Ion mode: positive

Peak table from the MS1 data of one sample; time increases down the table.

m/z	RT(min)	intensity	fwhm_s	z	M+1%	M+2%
158.967	2.57	8.4e1	5	-	-	-
395.137	2.58	4.8e1	3	-	-	-
215.139	2.58	1.6e1	5	-	-	-
156.973	2.58	9.1e0	5	-	-	-
185.016	2.59	4.1e0	5	-	-	-
113.967	2.60	5.3e1	37	-	-	-
130.972	2.60	4.4e1	10	-	-	-
139.019	2.60	1.0e1	6	-	-	-
368.108	2.60	1.1e2	3	-	-	-
206.054	2.61	4.7e1	5	-	-	-
345.175	2.61	6.2e0	5	-	-	-
406.133	2.63	6.4e0	3	-	-	-
203.148	2.64	7.7e1	4	-	-	-
370.003	2.64	7.1e1	4	-	-	-
155.037	2.64	5.7e1	2	-	-	-
249.137	2.64	4.2e1	4	-	-	-
128.956	2.64	3.7e1	4	-	-	-
157.139	2.64	2.6e1	2	-	-	-
171.073	2.66	2.9e1	3	-	-	-
111.017	2.66	1.6e1	3	-	-	-
145.967	2.66	4.2e0	4	-	-	-
130.976	2.67	4.1e1	5	-	-	-
376.193	2.69	1.4e1	4	-	-	-
422.164	2.70	4.1e1	4	-	-	-
320.175	2.70	9.1e0	3	-	-	-
304.183	2.71	1.7e1	4	-	-	-
158.965	2.72	8.0e1	8	-	-	-
279.142	2.72	5.1e1	3	-	-	-
114.972	2.72	1.0e1	6	-	-	-
317.187	2.72	8.0e0	4	-	-	-
280.155	2.73	9.8e0	3	-	-	-
339.114	2.74	1.5e1	3	-	-	-
120.084	2.74	1.2e1	6	-	-	-
184.988	2.75	5.1e0	3	-	-	-
350.155	2.77	4.1e0	4	-	-	-
308.092	2.77	8.5e1	4	1	11	-
158.969	2.79	8.3e1	9	-	-	-
332.205	2.80	8.1e0	5	-	-	-
431.240	2.80	6.1e0	4	-	-	-
113.968	2.81	4.5e1	11	-	-	-
462.246	2.82	1.1e1	5	-	-	-
148.073	2.82	5.1e0	5	-	-	-
100.510	2.83	1.0e1	3	-	-	-
186.978	2.84	1.6e1	3	-	-	-
128.956	2.85	4.0e1	18	-	-	-
112.962	2.86	1.2e1	5	-	-	-
130.970	2.88	4.4e1	17	-	-	-
231.178	2.88	6.0e1	3	-	-	-
116.072	2.88	1.3e1	5	-	-	-
114.975	2.88	1.2e1	5	-	-	-
141.969	2.90	4.1e1	4	-	-	-
158.964	2.92	7.0e1	6	-	-	-
326.191	2.92	9.1e0	3	-	-	-
335.119	2.93	8.3e1	3	-	-	-
342.212	2.93	3.9e1	4	-	-	-
476.203	2.93	3.7e1	2	-	-	-
111.027	2.93	2.1e1	5	-	-	-
615.243	2.93	8.4e0	3	-	-	-
229.163	2.93	4.5e1	8	-	-	-
302.208	2.93	2.1e1	4	-	-	-
127.039	2.95	1.8e1	3	-	-	-
113.022	2.95	4.1e0	4	-	-	-
435.157	2.96	6.2e1	3	-	-	-
142.964	2.97	1.1e1	3	-	-	-
235.065	2.98	2.2e1	3	-	-	-
110.020	2.98	1.0e1	4	-	-	-
113.970	2.99	4.5e1	8	-	-	-
102.098	2.99	6.2e0	3	-	-	-
114.971	2.99	9.1e0	7	-	-	-
156.971	3.01	7.6e0	5	-	-	-
145.938	3.03	1.4e1	6	-	-	-
127.043	3.03	8.1e0	4	-	-	-
115.958	3.03	5.6e0	6	-	-	-
113.966	3.04	5.0e1	12	-	-	-
114.074	3.04	1.5e1	7	-	-	-
236.946	3.05	4.8e0	3	-	-	-
158.968	3.06	7.7e1	4	-	-	-
117.939	3.06	5.7e0	4	-	-	-
230.157	3.07	1.6e1	5	-	-	-
143.964	3.07	7.3e0	5	-	-	-
229.161	3.10	1.1e2	6	-	-	-
110.017	3.10	5.3e0	4	-	-	-
147.042	3.10	5.1e0	4	-	-	-
450.248	3.13	1.9e1	4	-	-	-
130.974	3.14	4.4e1	5	-	-	-
186.962	3.15	3.2e1	3	-	-	-
475.257	3.15	7.1e0	2	-	-	-
378.199	3.15	6.1e0	4	-	-	-
130.971	3.16	4.4e1	4	-	-	-
312.184	3.17	5.1e0	6	-	-	-
114.077	3.18	1.4e1	6	-	-	-
114.975	3.19	1.3e1	5	-	-	-
438.140	3.19	1.0e1	5	-	-	-
207.068	3.21	3.9e1	4	-	-	-
165.054	3.21	2.1e1	3	-	-	-
500.273	3.21	5.1e0	4	-	-	-
113.965	3.22	4.5e1	5	-	-	-
231.071	3.22	2.6e1	3	-	-	-
127.041	3.22	1.3e1	4	-	-	-
100.509	3.23	1.2e1	4	-	-	-
112.955	3.23	9.1e0	6	-	-	-
145.954	3.25	9.1e0	6	-	-	-
300.180	3.26	6.1e0	4	-	-	-
112.018	3.26	1.1e1	3	-	-	-
727.226	3.27	5.3e1	3	-	-	-
111.022	3.27	2.4e1	4	-	-	-
117.935	3.27	1.1e1	10	-	-	-
158.022	3.27	5.9e0	4	-	-	-
141.967	3.28	4.2e1	6	-	-	-
115.981	3.29	7.5e0	6	-	-	-
417.251	3.30	1.0e1	5	-	-	-
130.971	3.31	4.6e1	10	-	-	-
128.951	3.31	4.3e1	4	-	-	-
237.090	3.31	9.8e0	6	-	-	-
110.018	3.32	6.1e0	4	-	-	-
114.970	3.32	1.1e1	5	-	-	-
159.968	3.33	1.1e1	4	-	-	-
111.989	3.33	1.1e1	4	-	-	-
227.179	3.34	5.6e1	4	-	-	-
405.226	3.36	2.5e1	6	-	-	-
599.163	3.38	8.8e1	6	-	-	-
552.302	3.39	1.1e1	6	-	-	-
595.157	3.41	7.1e0	5	-	-	-
459.145	3.42	4.1e0	4	-	-	-
100.506	3.43	8.1e0	6	-	-	-
117.939	3.44	6.7e0	4	-	-	-
113.969	3.45	5.4e1	18	-	-	-
584.268	3.45	5.1e0	4	-	-	-
330.215	3.45	4.1e0	5	-	-	-
100.520	3.47	5.1e0	5	-	-	-
155.001	3.48	9.6e0	5	-	-	-
111.977	3.48	8.1e0	2	-	-	-
377.192	3.48	3.9e1	4	-	-	-
583.183	3.49	4.0e1	4	-	-	-
112.950	3.49	9.0e0	3	-	-	-
149.022	3.50	6.1e0	5	-	-	-
115.083	3.50	3.1e0	4	-	-	-
158.969	3.51	8.1e1	4	-	-	-
128.956	3.52	5.1e1	16	-	-	-
130.970	3.52	4.6e1	9	-	-	-
102.097	3.53	1.0e1	12	-	-	-
263.133	3.53	1.8e1	4	-	-	-
177.064	3.54	8.1e0	4	-	-	-
114.966	3.54	8.1e0	4	-	-	-
117.094	3.55	9.1e1	3	-	-	-
114.984	3.56	6.1e0	6	-	-	-
377.188	3.57	6.0e1	4	-	-	-
111.979	3.57	7.6e0	5	-	-	-
607.617	3.59	6.0e1	4	-	-	-
608.119	3.59	1.1e2	3	-	-	-
147.070	3.59	7.1e0	4	-	-	-
635.066	3.60	4.8e1	4	-	-	-
680.071	3.60	4.4e1	3	-	-	-
676.108	3.60	9.1e0	4	-	-	-
619.086	3.61	2.5e1	5	-	-	-
585.167	3.62	2.7e1	3	-	-	-
130.970	3.64	4.1e1	5	-	-	-
141.963	3.64	3.5e1	7	-	-	-
447.295	3.64	5.9e0	3	-	-	-
115.967	3.64	9.1e0	5	-	-	-
727.226	3.65	8.0e1	3	-	-	-
154.998	3.65	8.1e0	7	-	-	-
141.966	3.67	4.1e1	13	-	-	-
366.264	3.67	1.4e1	2	-	-	-
113.970	3.68	5.8e1	4	-	-	-
128.953	3.69	4.8e1	6	-	-	-
147.053	3.69	3.7e1	4	-	-	-
163.099	3.70	8.0e0	6	-	-	-
100.509	3.70	1.4e1	8	-	-	-
683.102	3.70	7.1e0	3	-	-	-
158.966	3.72	8.9e1	7	-	-	-
111.982	3.72	1.4e1	4	-	-	-
102.094	3.74	8.1e0	3	-	-	-
158.970	3.75	9.2e1	15	-	-	-
112.964	3.75	1.2e1	4	-	-	-
112.022	3.75	7.0e0	5	-	-	-
130.973	3.75	5.1e1	8	-	-	-
452.185	3.76	8.5e1	3	-	-	-
596.178	3.77	9.1e1	2	-	-	-
1773.363	3.79	5.9e1	4	-	-	-
597.150	3.80	1.1e2	6	-	-	-
1212.244	3.80	2.2e1	4	-	-	-
605.165	3.80	1.9e1	4	-	-	-
561.129	3.80	1.8e1	2	-	-	-
1184.324	3.81	4.1e1	5	-	-	-
1193.296	3.81	3.5e1	2	-	-	-
925.140	3.81	2.1e1	4	-	-	-
598.168	3.81	3.7e1	5	-	-	-
130.969	3.83	2.9e1	9	-	-	-
629.161	3.83	2.7e1	6	-	-	-
924.230	3.84	1.2e1	4	-	-	-
634.080	3.85	9.4e1	3	-	-	-
318.537	3.85	7.1e0	3	-	-	-
600.139	3.86	4.4e1	5	-	-	-
158.965	3.90	5.2e1	6	-	-	-
114.076	3.90	1.2e1	13	-	-	-
633.150	3.92	1.2e2	5	-	-	-
233.094	3.92	7.3e1	3	-	-	-
448.103	3.92	4.9e1	5	-	-	-
515.140	3.93	1.0e2	3	-	-	-
584.150	3.94	8.1e0	4	-	-	-
787.219	3.95	8.3e1	5	-	-	-
461.176	3.97	1.5e1	3	-	-	-
158.969	3.97	8.0e1	6	-	-	-
111.022	3.97	2.8e1	12	-	-	-
117.946	3.97	8.1e0	4	-	-	-
175.157	3.98	1.1e2	3	-	-	-
552.308	3.98	1.0e2	2	-	-	-
154.980	3.98	1.0e1	4	-	-	-
128.957	3.99	4.8e1	8	-	-	-
113.969	4.00	4.4e1	18	-	-	-
141.965	4.00	3.7e1	4	-	-	-
155.077	4.02	1.5e1	4	-	-	-
141.969	4.03	3.5e1	4	-	-	-
186.960	4.03	1.6e1	5	-	-	-
666.081	4.04	1.3e1	3	-	-	-
1151.321	4.05	1.1e2	4	-	-	-
593.124	4.05	4.4e1	3	-	-	-
1132.306	4.05	3.8e1	3	-	-	-
708.064	4.05	2.3e1	6	-	-	-
445.115	4.06	7.4e1	4	-	-	-
603.130	4.07	3.3e1	3	-	-	-
322.189	4.08	3.4e1	4	-	-	-
960.147	4.08	1.9e1	4	-	-	-
1805.309	4.08	1.7e1	3	-	-	-
581.158	4.09	7.3e1	6	-	-	-
365.145	4.09	2.9e1	4	-	-	-
141.964	4.10	2.6e1	6	-	-	-
1035.247	4.11	3.9e1	3	-	-	-
582.159	4.12	1.5e1	7	-	-	-
159.107	4.13	4.2e1	2	-	-	-
787.203	4.14	3.9e1	4	-	-	-
1182.247	4.14	8.5e1	4	-	-	-
1695.375	4.14	5.5e1	4	-	-	-
1901.329	4.14	4.7e1	3	-	-	-
592.131	4.15	6.9e1	5	-	-	-
566.467	4.15	6.1e1	3	-	-	-
803.177	4.15	1.6e1	2	-	-	-
1183.260	4.16	1.1e2	2	-	-	-
619.089	4.16	5.7e1	5	-	-	-
571.537	4.16	1.5e1	4	-	-	-
664.094	4.17	5.7e1	6	-	-	-
700.374	4.18	2.0e1	4	-	-	-
939.284	4.18	1.3e1	4	-	-	-
128.961	4.19	3.9e1	7	-	-	-
111.021	4.20	3.0e1	9	-	-	-
617.163	4.21	3.4e1	4	-	-	-
114.078	4.22	1.1e1	5	-	-	-
655.199	4.23	1.1e2	2	-	-	-
113.968	4.25	4.2e1	6	-	-	-
113.962	4.25	3.9e1	5	-	-	-
1227.273	4.27	2.1e1	4	-	-	-
528.040	4.27	1.6e1	4	-	-	-
595.749	4.28	7.2e1	3	-	-	-
594.204	4.28	4.4e1	3	-	-	-
154.993	4.28	1.3e1	6	-	-	-
1211.338	4.29	1.1e2	3	-	-	-
1836.268	4.29	6.8e1	2	-	-	-
598.910	4.29	5.1e1	4	-	-	-
587.118	4.30	8.1e0	4	-	-	-
627.179	4.30	1.7e1	3	-	-	-
338.094	4.32	5.0e1	4	-	-	-
111.987	4.32	1.7e1	10	-	-	-
139.031	4.32	1.1e1	4	-	-	-
863.226	4.33	2.2e1	3	-	-	-
158.969	4.34	8.1e1	19	-	-	-
787.236	4.34	6.5e1	4	-	-	-
113.968	4.34	4.2e1	3	-	-	-
535.159	4.35	8.0e1	3	-	-	-
111.024	4.35	3.2e1	7	-	-	-
741.202	4.35	3.1e1	3	-	-	-
112.026	4.36	1.4e1	7	-	-	-
115.965	4.36	9.5e0	4	-	-	-
147.067	4.36	7.1e0	4	-	-	-
202.101	4.37	3.9e1	4	-	-	-
128.950	4.37	2.7e1	3	-	-	-
110.023	4.37	8.1e0	4	-	-	-
756.200	4.38	5.9e1	2	-	-	-
345.159	4.41	2.4e1	4	-	-	-
792.377	4.41	2.2e1	2	-	-	-
1573.411	4.41	9.5e1	2	-	-	-
1413.398	4.41	6.1e1	2	-	-	-
641.152	4.41	9.9e0	2	-	-	-
1465.289	4.42	7.2e1	3	-	-	-
841.146	4.42	6.7e1	3	-	-	-
1271.339	4.42	5.6e1	2	1	87	-
559.051	4.42	2.1e1	4	-	-	-
785.210	4.43	6.4e1	4	-	-	-
809.209	4.43	6.2e1	4	-	-	-
182.979	4.45	9.1e0	7	-	-	-
128.954	4.46	4.1e1	4	-	-	-
611.173	4.47	1.0e2	4	-	-	-
736.758	4.47	6.4e1	3	-	-	-
496.225	4.48	9.1e1	4	-	-	-
577.167	4.48	7.1e1	3	-	-	-
158.966	4.49	8.5e1	11	-	-	-
155.040	4.49	2.9e1	5	-	-	-
612.164	4.50	4.1e1	5	-	-	-
803.228	4.50	2.9e1	6	-	-	-
566.158	4.52	3.9e1	4	-	-	-
777.104	4.52	8.0e1	3	-	-	-
110.020	4.53	6.1e0	3	-	-	-
701.149	4.54	3.1e1	4	-	-	-
112.963	4.54	8.1e0	3	-	-	-
313.087	4.55	1.2e1	3	-	-	-
159.967	4.55	8.3e0	4	-	-	-
111.020	4.57	4.1e1	14	-	-	-
112.017	4.57	1.2e1	5	-	-	-
820.191	4.57	2.3e1	6	-	-	-
618.270	4.59	5.2e1	3	-	-	-
100.507	4.59	9.1e0	9	-	-	-
128.957	4.60	4.8e1	7	-	-	-
112.023	4.60	1.3e1	3	-	-	-
680.083	4.60	8.1e0	3	-	-	-
154.996	4.61	1.7e1	4	-	-	-
113.967	4.62	5.7e1	16	-	-	-
158.012	4.62	1.0e1	6	-	-	-
356.237	4.63	9.3e1	3	-	-	-
1308.321	4.64	5.2e1	2	-	-	-
692.143	4.65	2.4e1	3	-	-	-
128.952	4.66	3.3e1	4	-	-	-
139.029	4.66	7.9e0	4	-	-	-
130.973	4.70	5.1e1	8	-	-	-
592.019	4.72	1.9e1	3	-	-	-
627.278	4.72	4.5e0	5	-	-	-
589.048	4.73	1.9e1	3	-	-	-
115.968	4.74	1.4e1	7	-	-	-
581.142	4.75	1.9e1	7	-	-	-
478.127	4.76	6.2e1	3	-	-	-
159.978	4.76	1.8e1	6	-	-	-
117.962	4.76	1.1e1	5	-	-	-
177.063	4.77	1.4e1	3	-	-	-
764.241	4.77	6.0e0	4	-	-	-
100.514	4.78	9.1e0	5	-	-	-
607.141	4.79	1.2e1	4	-	-	-
113.966	4.79	6.0e1	6	-	-	-
819.248	4.79	1.0e1	5	-	-	-
487.252	4.79	9.1e0	3	-	-	-
186.958	4.80	2.9e1	4	-	-	-
141.965	4.81	5.0e1	9	-	-	-
110.020	4.81	1.3e1	8	-	-	-
112.960	4.83	1.3e1	3	-	-	-
802.926	4.84	9.0e1	3	-	-	-
854.155	4.85	1.1e2	4	-	-	-
1602.419	4.85	8.7e1	3	-	-	-
209.161	4.85	2.9e1	4	-	-	-
624.291	4.85	1.0e2	6	-	-	-
745.286	4.85	2.1e1	4	-	-	-
1600.358	4.86	1.4e1	4	-	-	-
1542.419	4.87	8.4e1	3	-	-	-
1594.313	4.87	7.6e1	4	-	-	-
764.187	4.87	1.2e1	3	-	-	-
827.169	4.88	6.6e1	5	-	-	-
776.255	4.88	3.2e1	3	-	-	-
1541.397	4.89	6.9e1	4	-	-	-
946.375	4.89	1.8e1	3	-	-	-
607.165	4.90	1.6e1	7	-	-	-
111.023	4.92	4.5e1	18	-	-	-
314.286	4.93	4.6e1	3	-	-	-
405.126	4.93	2.4e1	4	-	-	-
112.021	4.93	1.5e1	3	-	-	-
578.163	4.96	4.4e1	3	-	-	-
141.965	4.97	4.5e1	9	-	-	-
111.980	4.97	1.1e1	8	-	-	-
671.209	4.98	9.8e1	3	-	-	-
495.122	4.98	3.6e1	3	-	-	-
339.090	4.98	1.4e1	5	-	-	-
786.184	4.98	9.1e0	5	-	-	-
991.290	4.99	5.6e1	5	-	-	-
130.969	4.99	4.9e1	6	-	-	-
625.184	4.99	3.6e1	4	-	-	-
172.002	4.99	1.3e1	6	-	-	-
594.277	5.00	9.3e1	7	-	-	-
570.329	5.00	9.2e1	4	-	-	-
100.509	5.00	1.3e1	8	-	-	-
141.003	5.00	7.1e0	4	-	-	-
207.104	5.01	3.4e1	4	-	-	-
832.257	5.01	1.3e1	4	-	-	-
182.982	5.01	1.0e1	3	-	-	-
113.968	5.01	6.8e1	27	-	-	-
209.158	5.03	6.6e1	4	-	-	-
655.202	5.03	3.7e1	4	-	-	-
110.025	5.03	2.0e1	5	-	-	-
640.804	5.04	2.2e1	3	-	-	-
114.974	5.04	9.1e0	7	-	-	-
115.966	5.05	1.3e1	4	-	-	-
832.185	5.07	2.3e1	4	-	-	-
130.971	5.07	6.0e1	16	-	-	-
580.155	5.07	1.5e1	5	-	-	-
730.126	5.08	7.1e0	5	-	-	-
559.153	5.09	3.4e1	4	-	-	-
442.239	5.11	1.1e2	4	-	-	-
163.067	5.11	5.7e1	2	-	-	-
743.215	5.12	6.5e1	2	-	-	-
463.168	5.12	5.3e1	4	-	-	-
627.165	5.12	5.2e1	3	-	-	-
591.169	5.12	1.7e1	2	-	-	-
756.283	5.12	1.0e1	5	-	-	-
128.953	5.12	4.8e1	5	-	-	-
156.969	5.12	1.1e1	4	-	-	-
